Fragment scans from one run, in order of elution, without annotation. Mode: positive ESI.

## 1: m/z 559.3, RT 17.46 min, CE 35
550.4[4],549.6[6],542.3[4],541.3[10],517.3[9],499.3[100],479.4[7],440.3[14],428.4[4],219.1[4]

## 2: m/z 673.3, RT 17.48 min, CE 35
664.6[7],663.7[32],657.6[8],656.2[14],655.3[36],654.4[23],627.2[9],613.2[21],559.3[100],459.5[11]

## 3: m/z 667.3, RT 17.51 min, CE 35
659.0[3],658.3[5],657.4[3],649.6[6],648.8[5],647.7[2],607.0[2],602.6[3],569.4[2],553.3[100]

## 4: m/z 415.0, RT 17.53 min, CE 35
406.5[3],405.5[8],399.0[4],397.1[11],396.3[7],387.2[3],344.9[5],344.2[5],327.0[100],300.7[3]

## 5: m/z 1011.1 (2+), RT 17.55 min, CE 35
996.3[29],995.1[23],993.5[46],992.5[100],987.4[30],980.4[59],977.3[21],950.6[23],947.0[20],896.8[21]

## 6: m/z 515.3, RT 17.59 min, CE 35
498.4[100],497.6[36],481.4[65],480.4[46],341.1[23],274.2[19],257.1[75],242.2[49],225.1[13],175.0[51]

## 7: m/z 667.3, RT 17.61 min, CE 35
659.1[2],658.4[2],657.5[3],650.3[2],649.4[8],648.6[6],602.4[3],569.2[2],553.4[100],550.2[2]

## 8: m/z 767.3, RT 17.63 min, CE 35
758.8[8],752.0[9],750.7[9],749.7[31],748.5[12],653.4[100],652.7[12],639.4[5],638.6[6],539.2[6]

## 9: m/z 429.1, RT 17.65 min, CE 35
420.5[3],419.5[4],411.2[6],410.4[5],358.8[5],358.2[5],341.1[100],319.1[5],315.1[3],293.0[3]

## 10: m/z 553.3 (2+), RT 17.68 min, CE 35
543.9[10],536.3[26],535.5[25],523.4[9],518.3[15],493.3[100],492.6[8],453.8[11],438.2[11],422.2[26]

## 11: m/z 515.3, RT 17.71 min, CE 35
498.4[100],497.5[34],481.3[63],480.3[49],385.2[12],341.3[20],274.2[20],257.1[70],242.1[47],175.1[52]

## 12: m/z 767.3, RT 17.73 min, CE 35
750.5[11],749.6[23],748.5[14],723.6[4],703.4[4],702.4[4],653.3[100],652.3[6],638.4[6],539.3[9]

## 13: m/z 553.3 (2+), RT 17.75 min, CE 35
544.8[12],543.8[8],536.3[32],535.3[19],523.3[7],518.3[15],493.3[100],453.7[10],438.4[11],422.3[23]

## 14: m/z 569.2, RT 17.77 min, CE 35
560.6[6],559.7[9],552.5[2],551.4[16],550.7[8],539.2[2],509.2[100],491.1[2],454.9[3],328.2[2]

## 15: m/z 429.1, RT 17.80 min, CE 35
420.2[4],419.6[6],411.0[8],410.2[4],358.7[7],357.5[2],341.0[100],318.9[5],315.0[2],293.2[2]

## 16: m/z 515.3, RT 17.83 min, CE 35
498.3[100],497.3[25],481.3[60],480.4[39],341.2[19],274.1[19],257.1[67],242.1[41],225.1[13],175.1[50]

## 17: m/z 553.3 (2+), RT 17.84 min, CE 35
544.9[10],544.0[8],536.4[26],535.5[16],523.2[7],518.3[14],493.3[100],453.7[10],438.2[12],422.3[25]

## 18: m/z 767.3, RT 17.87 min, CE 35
750.2[12],749.3[23],748.3[11],740.3[5],722.5[6],653.3[100],652.7[14],639.5[5],638.6[6],539.3[11]

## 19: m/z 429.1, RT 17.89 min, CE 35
420.5[4],419.8[6],411.1[7],410.3[5],358.5[9],357.5[3],341.1[100],334.9[3],318.9[5],293.1[3]

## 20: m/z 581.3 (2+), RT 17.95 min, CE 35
872.6[37],643.4[19],572.5[90],564.1[27],563.3[44],562.4[32],529.4[35],521.3[100],520.3[93],333.3[18]

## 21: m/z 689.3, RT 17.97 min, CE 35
679.5[5],672.5[8],671.4[21],670.5[10],629.4[24],628.5[4],575.3[100],561.4[6],553.3[4],515.5[6]

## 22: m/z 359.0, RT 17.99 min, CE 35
350.4[22],342.1[13],341.0[100],340.4[30],324.2[10],308.7[16],271.0[13],270.0[15],269.0[17],175.2[11]

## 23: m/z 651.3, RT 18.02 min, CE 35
642.5[23],641.6[13],640.6[11],633.4[100],632.6[34],619.8[12],591.3[33],553.3[33],537.2[23],288.3[22]

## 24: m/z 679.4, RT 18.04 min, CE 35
662.4[100],661.4[50],659.3[15],645.5[23],619.3[30],559.3[10],523.5[11],497.4[15],463.2[13],226.2[18]

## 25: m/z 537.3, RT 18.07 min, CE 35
520.3[5],519.4[100],518.7[9],493.5[1],478.3[2],477.4[46],476.7[5],381.3[24],363.3[1],282.2[2]

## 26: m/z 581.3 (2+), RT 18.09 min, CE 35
872.6[36],643.5[22],573.0[19],572.3[84],564.0[32],563.3[47],562.4[34],529.3[44],521.3[99],520.3[100]

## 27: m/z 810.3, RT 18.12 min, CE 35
793.4[79],792.7[84],791.9[71],790.8[73],696.2[51],695.2[44],682.3[52],567.2[44],518.3[100],424.2[34]

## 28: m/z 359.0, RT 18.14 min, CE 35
350.3[29],342.1[20],341.1[100],340.3[30],327.1[9],323.1[9],308.8[17],270.1[29],269.1[17],175.1[16]

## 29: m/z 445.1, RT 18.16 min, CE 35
437.2[15],436.3[45],435.5[39],429.0[52],428.2[35],427.1[100],426.3[36],417.2[18],350.8[17],341.1[14]

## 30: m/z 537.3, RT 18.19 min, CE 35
520.3[4],519.3[100],478.3[2],477.3[46],381.2[21],282.2[2]

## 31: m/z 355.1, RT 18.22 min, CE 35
339.0[3],337.1[4],336.1[1],285.1[12],284.4[3],269.0[2],267.0[100]

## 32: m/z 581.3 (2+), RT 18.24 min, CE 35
872.6[29],643.4[24],572.5[88],564.2[22],563.3[49],562.3[29],529.4[40],521.3[100],520.3[98],519.7[19]

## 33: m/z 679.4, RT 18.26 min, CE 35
669.7[14],662.5[100],661.5[52],660.4[14],659.2[17],645.5[13],619.3[22],497.3[19],463.3[11],226.2[18]

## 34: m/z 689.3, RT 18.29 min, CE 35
679.7[4],672.5[8],671.5[15],670.6[11],629.3[20],628.7[6],575.3[100],561.5[3],560.4[3],515.3[8]

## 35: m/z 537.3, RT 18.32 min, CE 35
520.3[5],519.4[100],493.4[1],478.3[2],477.3[46],381.3[21],363.2[1],282.2[2]

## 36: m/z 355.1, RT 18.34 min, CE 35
346.0[1],339.2[3],338.4[2],337.2[5],336.6[3],285.0[14],268.9[1],267.0[100]

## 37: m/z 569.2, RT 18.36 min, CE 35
560.6[5],559.8[5],559.0[3],552.3[2],551.2[14],550.3[5],539.0[2],525.3[2],509.2[100],328.0[2]

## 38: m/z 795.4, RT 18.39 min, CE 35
781.1[17],778.4[30],777.6[100],776.8[38],775.9[9],735.4[8],681.2[9],520.3[9],502.3[13],391.2[9]

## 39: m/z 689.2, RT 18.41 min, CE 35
679.3[4],672.5[10],671.4[19],670.5[9],629.1[27],575.4[100],561.3[4],553.4[5],515.4[6],288.2[3]

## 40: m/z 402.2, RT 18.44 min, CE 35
385.3[30],384.3[100],368.2[5],367.2[21],366.2[6],348.4[5],325.2[3],324.3[5],175.1[24],158.0[3]

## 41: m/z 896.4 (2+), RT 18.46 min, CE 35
1389.7[27],1227.7[32],1226.6[100],1197.5[27],1169.6[50],1112.6[34],1055.5[34],879.1[50],878.4[79],577.4[51]

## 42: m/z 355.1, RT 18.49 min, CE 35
339.0[5],338.1[1],337.1[6],336.2[2],284.8[15],269.1[1],267.0[100]

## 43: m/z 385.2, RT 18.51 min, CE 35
368.2[100],367.3[91],366.7[41],349.3[15],348.4[14],325.2[39],324.3[14],297.2[29],175.1[54],158.1[38]

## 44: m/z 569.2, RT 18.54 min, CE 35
560.5[4],559.7[7],552.4[2],551.2[19],550.4[3],539.8[2],539.1[2],509.2[100],455.1[2],328.1[3]

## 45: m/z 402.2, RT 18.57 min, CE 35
385.3[31],384.3[100],368.2[6],367.2[20],366.3[8],348.3[5],325.3[3],324.3[5],175.1[25],158.0[3]

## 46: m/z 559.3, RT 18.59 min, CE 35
549.6[6],542.3[4],541.5[9],540.8[7],524.2[3],517.3[8],499.3[100],479.3[8],440.3[12],428.3[4]

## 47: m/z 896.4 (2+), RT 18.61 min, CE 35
1389.7[35],1227.5[52],1226.5[100],1169.6[53],1112.6[39],998.5[28],879.1[83],878.4[86],796.1[30],577.4[65]

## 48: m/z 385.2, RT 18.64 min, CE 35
368.2[100],367.4[94],366.7[49],349.2[18],348.1[15],325.2[40],324.3[20],297.1[24],175.1[52],158.1[31]

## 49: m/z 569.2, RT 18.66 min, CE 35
560.0[9],558.6[2],552.4[2],551.2[20],550.3[7],539.2[3],537.0[2],509.2[100],508.5[14],328.2[3]

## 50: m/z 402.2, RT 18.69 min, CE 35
385.3[29],384.3[100],368.3[5],367.3[20],366.4[8],348.3[5],325.2[4],324.3[5],175.1[23],158.1[3]

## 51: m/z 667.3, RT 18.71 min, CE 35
658.6[8],657.7[23],650.3[9],649.3[28],648.3[19],641.2[6],632.4[4],631.4[4],602.4[4],553.3[100]

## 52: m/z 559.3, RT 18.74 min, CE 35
549.6[4],542.4[4],541.3[11],540.6[4],539.3[3],517.3[7],499.3[100],479.4[8],440.3[12],428.3[4]

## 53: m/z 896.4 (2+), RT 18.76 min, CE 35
1389.6[18],1227.7[42],1226.6[77],1169.6[30],1112.6[25],998.6[20],878.8[100],878.1[20],854.4[22],577.3[42]

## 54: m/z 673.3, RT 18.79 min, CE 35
663.6[57],656.5[29],655.4[49],654.4[36],637.4[13],613.4[30],559.2[90],527.3[16],459.4[100],428.3[17]

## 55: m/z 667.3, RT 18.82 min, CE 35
657.8[13],650.4[6],649.4[24],648.5[20],640.5[3],631.4[4],602.5[3],569.4[5],553.3[100],538.4[3]

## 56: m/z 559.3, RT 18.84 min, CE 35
549.6[6],542.4[4],541.4[9],540.7[5],539.3[3],517.3[7],499.3[100],479.3[9],440.2[12],428.3[3]

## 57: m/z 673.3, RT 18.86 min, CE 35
663.7[32],656.3[22],655.4[42],654.7[26],613.3[36],559.4[64],558.7[21],527.4[15],459.3[100],428.2[20]

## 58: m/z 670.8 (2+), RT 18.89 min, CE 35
662.5[41],661.9[100],653.3[24],652.3[22],641.5[20],606.6[24],597.8[14],556.3[8],485.5[15],321.3[19]

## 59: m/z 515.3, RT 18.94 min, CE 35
498.4[100],497.3[25],481.3[64],480.4[44],341.2[20],274.2[16],257.2[65],242.1[44],225.1[14],175.1[46]

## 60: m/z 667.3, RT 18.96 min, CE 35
658.2[9],657.4[5],650.5[4],649.4[24],648.5[20],637.3[3],606.3[3],602.5[3],569.4[3],553.4[100]

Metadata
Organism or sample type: Homo sapiens
Mass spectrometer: Thermo LTQ XL
Preparation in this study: Sweat pooled, frozen, lyophilized; SDS-PAGE in 2 gels (175 ug peptides or 2 ug protein), slices excised, in-gel digested, reversed-phase nanoLC-MS/MS (Easy-Spray PepMap) on LTQ XL.
Sample: material: sweat; fraction: gel slice A; method: gel loaded with 2ug_Protein; treatment: exercise on treadmill; chromatography: Reversed phase; Easy-Spray PepMap 50µm x 150µm, 100Å, 2µm
Dataset: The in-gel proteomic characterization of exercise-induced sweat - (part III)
